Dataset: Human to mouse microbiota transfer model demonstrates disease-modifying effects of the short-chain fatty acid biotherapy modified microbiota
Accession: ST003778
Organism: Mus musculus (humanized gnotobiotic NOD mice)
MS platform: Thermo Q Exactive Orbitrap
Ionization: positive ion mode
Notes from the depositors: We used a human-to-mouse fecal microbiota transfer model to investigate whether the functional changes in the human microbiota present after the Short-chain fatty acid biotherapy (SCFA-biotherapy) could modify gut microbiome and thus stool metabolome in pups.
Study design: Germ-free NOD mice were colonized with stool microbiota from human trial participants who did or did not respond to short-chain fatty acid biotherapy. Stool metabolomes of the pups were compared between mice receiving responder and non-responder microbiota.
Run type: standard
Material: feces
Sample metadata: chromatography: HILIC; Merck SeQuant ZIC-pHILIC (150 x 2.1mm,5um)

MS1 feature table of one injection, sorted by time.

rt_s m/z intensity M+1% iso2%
792 340.315 1.9e5 - -
792 453.278 1.5e5 - -
792 190.031 1.4e5 - -
792 421.947 1.3e5 - -
792 173.129 1.3e5 - -
793 166.039 3.0e5 - -
793 166.031 2.7e5 - -
793 134.081 1.8e5 - -
793 362.242 1.7e5 - -
793 208.939 1.5e5 - -
793 186.913 1.2e5 - -
793 173.081 1.1e5 - -
793 377.141 1.1e5 - -
794 260.053 5.0e5 - -
794 212.134 4.5e5 - -
794 210.018 4.4e5 - -
794 355.974 1.6e5 - -
794 240.108 1.2e5 - -
794 151.023 1.1e5 - -
795 186.077 7.0e5 - -
795 212.054 3.6e5 - -
795 250.010 2.6e5 - -
795 445.164 1.8e5 - -
795 129.957 1.6e5 - -
795 340.203 1.5e5 - -
795 399.123 1.3e5 - -
796 314.085 2.0e5 - -
796 209.165 1.7e5 - -
796 176.092 1.4e5 - -
796 132.102 1.3e5 - -
796 679.452 1.2e5 - -
796 212.010 1.2e5 - -
797 212.018 1.2e5 - -
798 154.098 4.1e5 - -
799 778.831 1.8e5 - -
800 274.092 6.8e5 17 -
803 300.706 2.0e5 - -
803 142.123 1.4e5 - -
803 210.124 1.2e5 - -
803 174.186 4.2e5 - -
804 268.104 1.9e5 - -
804 442.902 1.2e5 - -
805 263.072 2.4e5 - -
805 542.855 1.0e5 - -
806 212.129 4.5e5 - -
806 340.328 2.1e5 - -
806 172.097 1.6e5 - -
807 292.103 5.6e5 14 -
808 212.079 4.2e5 - -
808 245.064 1.9e5 - -
808 246.134 1.1e5 - -
809 89.071 3.6e5 - -
809 340.315 1.7e5 - -
809 125.038 1.1e5 - -
810 332.096 6.1e5 14 -
810 161.092 1.5e5 - -
810 362.242 1.3e5 - -
811 354.077 3.0e5 - -
811 88.076 2.4e5 - -
812 352.253 2.1e5 - -
814 212.134 2.0e5 - -
815 212.112 6.6e5 - -
815 218.072 3.9e5 - -
815 102.091 2.7e5 - -
815 340.192 2.0e5 - -
816 88.076 2.5e5 - -
816 241.155 2.2e5 - -
816 303.098 1.8e5 - -
816 456.352 1.4e5 - -
817 552.812 1.2e5 - -
817 212.015 1.1e5 - -
818 233.043 3.7e5 - -
818 900.763 1.2e5 - -
819 340.326 1.3e5 - -
820 348.071 4.3e5 16 -
820 202.071 2.3e5 - -
820 212.068 2.1e5 - -
820 227.199 1.1e5 - -
820 332.869 1.1e5 - -
821 258.096 3.5e5 - -
821 252.145 3.0e5 - -
821 117.018 1.3e5 - -
822 160.983 1.1e5 - -
822 277.731 1.4e5 - -
822 360.181 1.2e5 - -
823 157.170 5.0e5 - -
823 694.847 1.8e5 - -
825 440.830 2.6e5 - -
825 546.795 2.1e5 - -
825 212.175 1.1e5 - -
825 608.796 1.1e5 - -
826 340.294 2.2e5 - -
826 264.054 1.5e5 - -
830 396.869 1.3e5 - -
830 652.759 1.2e5 - -
831 166.053 1.5e5 - -
831 564.834 1.5e5 - -
831 682.824 1.4e5 - -
833 307.213 1.1e5 - -
833 732.799 1.1e5 - -
834 161.092 1.5e5 - -
834 242.223 1.2e5 - -
834 210.150 1.1e5 - -
834 606.826 1.1e5 - -
835 508.847 1.1e5 - -
835 480.852 1.1e5 - -
836 212.068 1.8e5 - -
838 261.121 1.2e5 - -
839 453.278 1.4e5 - -
839 340.294 1.7e5 - -
839 816.781 1.5e5 - -
839 648.817 1.4e5 - -
839 158.097 1.1e5 - -
839 102.034 1.1e5 - -
841 212.129 3.2e5 - -
841 383.218 2.2e5 - -
843 340.327 1.9e5 - -
843 234.185 1.4e5 - -
844 258.110 7.1e5 13 -
844 227.051 2.0e5 - -
844 414.851 1.6e5 - -
844 223.041 1.1e5 - -
845 165.076 4.7e5 - -
845 309.042 1.7e5 - -
845 340.181 1.6e5 - -
845 304.087 1.2e5 - -
845 111.044 1.2e5 - -
846 129.055 2.0e5 - -
847 200.114 4.3e5 - -
847 416.156 1.2e5 - -
848 147.065 3.2e5 - -
848 302.565 1.8e5 - -
849 340.226 2.5e5 - -
849 453.410 1.4e5 - -
851 203.053 8.0e5 - -
852 418.849 1.4e5 - -
852 219.027 1.1e5 - -
854 374.858 3.6e5 - -
855 212.068 2.2e5 - -
855 129.102 2.1e5 - -
855 196.082 1.1e5 - -
855 283.122 1.1e5 - -
856 212.062 2.5e5 - -
856 340.339 1.6e5 - -
857 453.410 1.3e5 - -
859 132.076 2.9e5 - -
859 640.832 1.3e5 - -
860 542.854 1.3e5 - -
861 173.064 1.3e5 - -
861 398.325 1.2e5 - -
861 174.088 1.2e5 - -
862 169.048 2.1e5 - -
862 379.238 1.2e5 - -
862 340.316 2.1e5 - -
862 340.192 1.9e5 - -
862 100.112 1.8e5 - -
862 317.173 1.4e5 - -
862 348.257 1.2e5 - -
862 215.176 1.1e5 - -
862 284.222 1.1e5 - -
863 114.055 3.8e5 - -
863 343.154 1.8e5 - -
863 132.084 1.5e5 - -
863 316.189 1.5e5 - -
863 285.743 1.1e5 - -
863 277.731 1.1e5 - -
864 366.140 2.3e5 - -
864 132.028 1.1e5 - -
864 132.107 1.1e5 - -
865 154.048 4.9e5 - -
865 228.027 1.6e5 - -
865 392.825 1.5e5 - -
865 118.050 1.1e5 - -
866 89.071 4.1e5 - -
866 244.202 3.2e5 - -
866 236.056 3.0e5 - -
866 88.076 2.0e5 - -
866 203.107 1.5e5 - -
866 154.086 1.3e5 - -
867 86.060 4.4e5 - -
867 133.063 2.3e5 - -
867 186.913 1.8e5 - -
867 453.410 1.5e5 - -
867 227.199 1.2e5 - -
867 702.496 1.1e5 - -
867 187.145 1.0e5 - -
868 132.057 3.9e5 - -
868 292.876 3.6e5 - -
868 132.025 1.3e5 - -
868 294.873 1.3e5 - -
869 226.905 3.2e5 - -
869 286.860 2.2e5 - -
869 180.896 1.1e5 - -
869 359.235 1.1e5 - -
870 326.853 1.3e5 - -
870 228.902 1.1e5 - -
870 452.357 1.1e5 - -
871 288.857 1.2e5 - -
872 120.941 1.4e5 - -
873 217.130 2.6e5 - -
873 212.128 2.3e5 - -
873 132.058 2.1e5 - -
873 220.888 1.7e5 - -
873 340.327 1.6e5 - -
873 307.213 1.1e5 - -
874 212.079 2.5e5 - -
874 434.879 2.3e5 - -
874 348.257 1.5e5 - -
874 270.895 1.4e5 - -
876 354.877 1.3e5 - -
877 294.207 1.4e5 - -
877 133.074 1.2e5 - -
877 227.152 1.2e5 - -
878 181.034 1.6e5 - -
878 167.034 1.1e5 - -
879 610.866 1.2e5 - -
880 129.066 1.9e5 - -
882 453.410 1.3e5 - -
883 694.847 1.0e5 - -
884 334.865 2.6e5 - -
884 340.226 2.5e5 - -
884 289.080 1.8e5 - -
884 480.853 1.2e5 - -
884 472.378 1.2e5 - -
884 184.145 1.1e5 - -
884 173.081 1.6e5 - -
885 212.123 2.1e5 - -
885 340.316 2.1e5 - -
886 212.062 2.1e5 - -
886 100.112 1.8e5 - -
886 340.192 1.7e5 - -
886 648.817 1.1e5 - -
887 192.025 1.5e5 - -
887 564.835 1.2e5 - -
887 253.999 1.1e5 - -
888 156.077 5.1e5 - -
888 186.945 1.9e5 - -
889 120.044 4.2e5 13 -
889 90.055 3.7e5 - -
889 345.166 2.4e5 - -
889 172.097 1.3e5 - -
889 102.034 1.1e5 - -
890 418.850 1.4e5 - -
890 362.242 1.1e5 - -
891 214.007 1.3e5 - -
891 732.799 1.0e5 - -
892 88.076 1.9e5 - -
894 212.056 1.9e5 - -
894 570.849 1.3e5 - -
895 434.814 1.5e5 - -
897 340.329 2.2e5 47 -
897 453.278 1.3e5 - -
898 102.055 1.5e5 - -
898 209.069 1.1e5 - -
899 352.876 1.9e5 - -
900 147.065 1.5e5 - -
900 133.050 1.2e5 - -
900 212.023 1.1e5 - -
901 115.039 2.6e5 - -
901 185.033 2.2e5 - -
901 344.953 1.3e5 - -
901 147.086 1.1e5 - -
901 234.005 1.1e5 - -
901 151.048 1.1e5 - -
903 198.996 4.9e5 - -
903 146.093 4.8e5 - -
903 378.072 4.1e5 - -
903 238.988 3.4e5 - -
903 511.097 2.7e5 - -
903 252.048 2.4e5 - -
903 88.076 1.9e5 - -
903 251.055 1.7e5 - -
903 533.080 1.4e5 - -
903 219.047 1.3e5 - -
903 404.908 1.3e5 - -
903 298.943 1.3e5 - -
903 227.199 1.2e5 - -
903 171.077 1.2e5 - -
904 169.059 7.8e5 - -
904 412.043 3.0e5 - -
904 365.106 2.2e5 - -
904 304.960 2.1e5 - -
904 155.032 1.7e5 - -
904 101.071 1.7e5 - -
904 177.014 1.6e5 - -
904 220.041 1.3e5 - -
904 338.935 1.2e5 - -
904 366.119 1.2e5 - -
904 212.176 1.1e5 - -
904 410.924 1.1e5 - -
905 112.051 3.5e5 - -
905 184.074 3.4e5 - -
905 264.040 1.5e5 - -
905 360.150 1.3e5 - -
905 340.315 1.3e5 - -
906 148.074 2.1e5 - -
906 360.061 1.4e5 - -
906 121.069 1.4e5 - -
906 212.123 1.4e5 - -
907 243.096 2.7e5 - -
907 391.175 1.9e5 - -
907 150.027 1.4e5 - -
907 283.122 1.2e5 - -
908 89.107 3.1e5 - -
909 453.410 1.4e5 - -
909 632.847 1.3e5 - -
909 340.226 1.9e5 - -
909 326.050 1.2e5 - -
911 212.079 2.1e5 - -
912 666.103 2.6e5 - -
912 106.086 1.3e5 - -
912 348.257 1.2e5 - -
912 462.851 1.1e5 - -
913 333.054 2.1e5 - -
913 226.937 1.2e5 - -
913 340.328 1.2e5 - -
914 149.118 1.2e5 - -
915 203.107 1.1e5 - -
915 313.176 1.1e5 - -
916 104.056 1.3e5 - -
917 90.055 1.9e5 - -
917 340.204 1.4e5 - -
917 480.853 1.2e5 - -
918 302.869 1.5e5 - -
919 143.155 2.4e5 - -
919 290.885 2.1e5 - -
919 420.058 1.5e5 - -
920 250.892 3.1e5 - -
920 212.176 1.2e5 - -
921 104.077 8.0e5 - -
921 104.098 3.3e5 - -
921 142.123 1.4e5 - -
921 480.821 1.4e5 - -
921 312.893 1.2e5 - -
922 308.886 4.2e5 - -
922 100.112 1.8e5 - -
922 247.982 1.3e5 - -
922 210.149 1.2e5 - -
922 452.357 1.2e5 - -
922 360.182 1.2e5 - -
923 123.085 3.5e5 - -
923 126.053 3.2e5 - -
923 188.027 1.6e5 - -
923 434.814 1.5e5 - -
923 235.118 1.5e5 - -
923 324.860 1.2e5 - -
924 105.068 5.3e5 - -
924 172.170 1.1e5 - -
925 104.100 3.8e5 - -
925 104.086 3.7e5 - -
925 142.027 1.9e5 - -
925 117.066 1.6e5 - -
925 160.902 1.5e5 - -
925 277.731 1.3e5 - -
925 287.974 1.2e5 - -
925 359.236 1.1e5 - -
925 125.038 1.1e5 - -
926 88.047 4.8e5 - -
927 104.042 3.7e5 - -
927 88.076 2.0e5 - -
927 155.155 1.7e5 - -
927 288.110 1.4e5 - -
927 542.856 1.4e5 - -
927 342.266 1.3e5 - -
927 212.936 1.2e5 - -
928 144.063 3.4e5 - -
928 228.118 2.3e5 - -
929 104.061 5.1e5 - -
929 218.896 2.5e5 - -
930 102.091 3.2e5 - -
930 292.909 1.3e5 - -
930 390.832 1.1e5 - -
931 104.083 5.1e5 - -
931 104.107 1.1e5 - -
931 212.954 1.4e5 - -
932 234.186 1.4e5 - -
932 103.956 1.1e5 - -
933 104.058 3.5e5 - -
933 116.144 2.0e5 - -
933 212.138 1.6e5 - -
933 342.936 1.1e5 - -
934 302.944 2.8e5 - -
934 249.096 1.8e5 - -
934 453.410 1.3e5 - -
935 236.973 3.9e5 - -
935 212.129 3.5e5 - -
935 340.328 2.3e5 39 -
935 212.068 2.2e5 - -
935 236.952 1.9e5 - -
935 340.204 1.8e5 - -
935 302.565 1.3e5 - -
935 136.062 1.2e5 - -
935 271.982 1.0e5 - -
936 196.980 7.7e5 8 -
936 336.920 1.6e5 - -
936 230.955 1.1e5 - -
936 183.102 1.1e5 - -
936 224.186 1.0e5 - -
936 249.158 1.0e5 - -
937 174.998 8.0e5 - -
